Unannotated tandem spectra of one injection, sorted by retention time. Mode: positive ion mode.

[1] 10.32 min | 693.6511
{"data": {"111.125": 6, "135.114": 4, "140.143": 4, "142.162": 6, "158.147": 6, "173.118": 8, "176.064": 7, "256.230": 4, "256.262": 7, "266.282": 34, "267.258": 4, "267.293": 9, "284.292": 100, "285.296": 20, "394.373": 5, "396.380": 22, "397.370": 6, "436.297": 13, "504.468": 6, "504.512": 25, "522.523": 30, "523.529": 17, "524.527": 5, "536.536": 22, "537.555": 6, "560.575": 6, "690.601": 5, "691.547": 6}}

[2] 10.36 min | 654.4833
{"data": {"95.090": 4, "123.116": 5, "239.239": 5, "256.262": 9, "266.283": 100, "267.289": 20, "504.514": 57, "505.518": 17, "506.520": 6, "536.544": 4, "540.486": 15, "541.493": 4}}

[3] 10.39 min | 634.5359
{"data": {"157.177": 5, "175.038": 4, "177.072": 3, "179.107": 3, "193.125": 3, "195.027": 3, "195.100": 4, "204.181": 3, "219.178": 3, "243.198": 3, "282.279": 8, "288.210": 3, "293.097": 3, "294.282": 8, "295.277": 4, "296.988": 3, "300.891": 3, "322.269": 3, "332.262": 3, "340.280": 7, "368.175": 3, "381.280": 4, "395.411": 3, "499.943": 3, "631.517": 3, "632.496": 3, "632.556": 3, "634.539": 100}}

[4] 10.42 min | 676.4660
{"data": {"156.139": 8, "181.085": 6, "213.006": 5, "229.048": 5, "247.119": 5, "294.277": 10, "311.148": 6, "322.264": 7, "357.145": 6, "359.261": 6, "409.181": 5, "439.202": 7, "495.255": 9, "526.412": 8, "526.494": 100, "527.493": 43, "528.501": 10, "529.503": 6, "551.325": 16, "558.512": 8, "559.526": 27, "560.524": 15, "562.477": 10, "604.500": 4, "607.379": 8, "673.572": 12, "674.540": 14, "674.577": 17}}

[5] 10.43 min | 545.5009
{"data": {"179.107": 4, "193.007": 4, "197.111": 4, "204.099": 4, "223.093": 5, "256.269": 16, "275.190": 4, "281.105": 3, "282.279": 5, "321.111": 5, "357.045": 3, "487.408": 5, "542.503": 5, "543.439": 3, "545.501": 100}}

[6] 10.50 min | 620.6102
{"data": {"97.101": 10, "123.113": 7, "149.131": 7, "184.202": 6, "247.242": 28, "265.250": 24, "266.267": 8, "282.278": 100, "283.279": 23, "294.294": 19, "295.286": 9, "331.950": 10, "393.963": 9, "395.967": 8, "413.980": 7, "415.970": 11, "455.994": 14, "456.993": 7, "457.983": 8, "475.996": 12, "477.997": 18, "504.514": 10, "539.945": 9, "540.001": 42, "541.011": 9, "558.028": 11, "559.513": 19, "560.522": 7}}

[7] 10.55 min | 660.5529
{"data": {"101.073": 8, "121.100": 7, "137.126": 6, "138.093": 6, "140.150": 7, "141.099": 6, "170.148": 7, "175.033": 10, "196.072": 5, "207.067": 6, "212.950": 5, "229.044": 6, "237.100": 6, "280.090": 6, "290.087": 6, "381.300": 6, "405.301": 5, "431.350": 7, "495.274": 17, "514.894": 6, "551.310": 6, "552.322": 6, "573.520": 6, "622.057": 7, "657.612": 6, "658.530": 10, "658.575": 14, "660.553": 100}}

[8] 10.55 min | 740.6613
{"data": {"123.046": 5, "124.081": 5, "142.158": 16, "181.088": 5, "181.165": 5, "210.130": 5, "213.013": 4, "232.964": 5, "246.087": 5, "253.133": 4, "311.140": 5, "313.269": 5, "317.053": 5, "441.322": 5, "457.373": 21, "459.333": 4, "459.394": 11, "460.395": 12, "481.206": 5, "485.387": 4, "559.518": 5, "597.528": 5, "672.551": 6, "674.610": 7, "737.548": 6, "738.590": 6, "738.656": 7, "740.665": 100}}

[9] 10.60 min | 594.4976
{"data": {"544.519": 7, "558.404": 5, "558.518": 100, "559.525": 47, "560.527": 10}}

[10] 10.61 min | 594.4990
{"data": {"544.504": 5, "558.524": 100, "559.526": 46, "560.537": 6}}

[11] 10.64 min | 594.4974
{"data": {"558.520": 100, "559.523": 33, "560.538": 4}}

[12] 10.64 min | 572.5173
{"data": {"95.088": 12, "109.100": 10, "123.121": 6, "128.147": 4, "156.174": 4, "182.190": 7, "239.232": 5, "249.255": 5, "256.255": 8, "257.259": 4, "266.284": 100, "267.286": 20, "268.260": 5, "282.279": 10, "298.310": 11, "299.323": 5, "380.389": 5, "422.429": 5, "504.513": 50, "505.520": 13, "536.534": 27, "537.533": 14, "538.542": 7, "540.499": 14, "541.505": 4}}

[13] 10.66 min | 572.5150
{"data": {"97.108": 4, "109.104": 8, "151.150": 5, "159.082": 6, "206.083": 5, "239.237": 10, "256.264": 9, "259.127": 5, "264.276": 4, "266.218": 6, "266.284": 100, "267.286": 21, "268.269": 5, "275.274": 9, "282.274": 5, "298.312": 5, "305.098": 4, "449.455": 4, "504.514": 24, "505.519": 13, "528.519": 6, "536.537": 17, "537.534": 16, "540.492": 10, "541.482": 5, "542.486": 4, "570.491": 5, "572.513": 13}}

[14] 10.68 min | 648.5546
{"data": {"139.036": 3, "142.144": 3, "151.107": 3, "171.185": 3, "184.976": 3, "215.102": 4, "218.916": 3, "239.062": 3, "241.027": 3, "255.116": 2, "256.263": 3, "284.286": 4, "292.266": 3, "308.241": 2, "312.288": 3, "324.191": 3, "330.148": 3, "332.223": 2, "353.007": 3, "381.317": 3, "433.319": 4, "533.503": 3, "577.379": 3, "646.553": 7, "648.554": 100}}

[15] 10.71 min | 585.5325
{"data": {"118.082": 4, "123.043": 6, "129.112": 5, "148.083": 4, "156.989": 5, "165.907": 4, "173.030": 5, "184.891": 4, "209.059": 4, "227.194": 7, "256.263": 8, "261.177": 4, "266.288": 7, "267.286": 9, "270.284": 5, "271.076": 6, "282.275": 5, "296.246": 4, "304.263": 4, "318.298": 13, "338.191": 4, "349.174": 4, "457.197": 4, "475.999": 4, "505.518": 5, "558.007": 5, "583.511": 6, "585.529": 100}}

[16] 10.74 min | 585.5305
{"data": {"125.080": 2, "212.059": 3, "218.078": 2, "237.125": 2, "239.008": 3, "253.120": 3, "256.248": 3, "256.271": 3, "267.285": 4, "268.270": 2, "268.306": 3, "281.019": 3, "282.265": 3, "283.119": 3, "283.290": 3, "296.250": 3, "299.311": 5, "300.314": 2, "311.146": 3, "311.295": 3, "318.309": 3, "339.993": 3, "363.187": 2, "441.254": 2, "507.529": 3, "569.418": 2, "583.518": 4, "585.536": 100}}

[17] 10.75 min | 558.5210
{"data": {"123.043": 2, "123.060": 2, "175.112": 2, "191.058": 2, "196.103": 2, "217.114": 2, "223.017": 2, "226.961": 2, "235.127": 2, "239.088": 2, "253.135": 4, "261.101": 2, "273.109": 2, "320.182": 2, "321.170": 3, "327.222": 2, "400.205": 2, "421.424": 2, "471.299": 2, "502.468": 2, "526.490": 3, "528.494": 2, "558.521": 100}}

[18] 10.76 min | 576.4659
{"data": {"95.085": 5, "109.100": 5, "239.236": 5, "256.262": 9, "266.283": 100, "267.287": 19, "504.512": 47, "505.511": 15, "540.499": 7}}

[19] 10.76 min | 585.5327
{"data": {"124.093": 2, "125.082": 2, "132.990": 3, "136.059": 3, "140.969": 2, "151.141": 2, "220.143": 2, "223.128": 2, "224.099": 2, "226.046": 2, "238.104": 2, "256.256": 2, "266.216": 2, "266.289": 2, "267.287": 3, "270.276": 2, "279.086": 3, "282.284": 3, "299.306": 4, "326.168": 3, "405.261": 2, "446.994": 2, "500.380": 2, "505.514": 6, "506.519": 4, "582.296": 2, "583.533": 2, "585.531": 100}}

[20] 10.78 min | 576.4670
{"data": {"95.088": 4, "137.129": 5, "154.161": 4, "221.119": 4, "239.237": 6, "256.266": 4, "266.283": 100, "267.288": 18, "422.426": 4, "504.513": 42, "505.514": 14, "540.495": 10, "541.491": 4}}

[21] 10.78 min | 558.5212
{"data": {"120.984": 2, "145.033": 2, "179.079": 2, "189.978": 2, "196.064": 2, "231.092": 2, "236.135": 2, "253.113": 2, "261.112": 2, "274.269": 2, "331.823": 2, "339.179": 2, "384.191": 2, "433.089": 2, "470.250": 2, "528.529": 3, "529.520": 2, "556.512": 2, "558.520": 100}}

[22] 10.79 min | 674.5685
{"data": {"114.128": 3, "123.045": 2, "123.091": 3, "188.016": 2, "192.040": 3, "195.100": 3, "201.128": 2, "205.020": 3, "205.092": 3, "212.146": 2, "223.091": 2, "226.947": 2, "263.241": 2, "267.121": 3, "302.239": 4, "311.098": 2, "381.298": 4, "384.290": 3, "385.355": 2, "390.257": 2, "444.403": 2, "604.506": 2, "655.004": 2, "671.572": 3, "671.618": 3, "672.497": 3, "672.603": 4, "674.570": 100}}

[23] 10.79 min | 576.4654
{"data": {"151.149": 5, "196.203": 7, "208.101": 5, "239.237": 6, "256.263": 10, "266.240": 5, "266.282": 100, "267.285": 18, "504.514": 45, "505.517": 15, "540.487": 9, "541.484": 5, "574.525": 5}}

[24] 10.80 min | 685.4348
{"data": {"149.063": 8, "195.108": 11, "225.039": 6, "255.032": 8, "261.118": 7, "278.246": 7, "309.129": 7, "311.288": 10, "318.049": 6, "319.163": 7, "358.976": 7, "401.348": 20, "402.340": 8, "404.282": 8, "404.347": 11, "420.346": 37, "421.305": 9, "421.340": 10, "437.189": 7, "526.436": 6, "682.573": 9, "682.618": 6, "683.308": 7, "683.393": 13, "683.430": 8, "683.506": 9, "683.601": 91, "685.435": 100}}

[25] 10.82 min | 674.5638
{"data": {"109.104": 4, "121.033": 4, "139.154": 4, "171.110": 4, "179.062": 4, "195.094": 5, "206.038": 5, "233.086": 4, "239.081": 4, "239.225": 4, "251.119": 4, "268.270": 10, "279.195": 4, "288.814": 3, "296.298": 11, "313.134": 4, "330.268": 4, "361.122": 4, "365.197": 5, "393.285": 4, "405.299": 5, "597.529": 7, "632.442": 4, "671.558": 4, "671.591": 5, "672.398": 5, "672.616": 5, "674.564": 100}}

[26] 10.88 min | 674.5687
{"data": {"239.239": 1, "341.316": 1, "381.296": 2, "672.545": 1, "674.568": 100}}

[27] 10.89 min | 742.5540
{"data": {"674.571": 100, "675.576": 35, "676.582": 11}}

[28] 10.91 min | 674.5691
{"data": {"381.297": 2, "674.570": 100}}

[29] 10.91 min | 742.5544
{"data": {"674.569": 100, "675.574": 37, "676.572": 14}}

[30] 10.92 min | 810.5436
{"data": {"123.041": 4, "193.088": 9, "674.566": 100, "675.572": 36, "676.580": 15}}

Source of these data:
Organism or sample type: Bacillus subtilis
MS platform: maXis
Study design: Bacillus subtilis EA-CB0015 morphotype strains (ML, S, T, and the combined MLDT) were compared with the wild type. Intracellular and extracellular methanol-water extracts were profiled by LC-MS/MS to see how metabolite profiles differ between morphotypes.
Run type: standard
Strain: EA-CB0015
Study: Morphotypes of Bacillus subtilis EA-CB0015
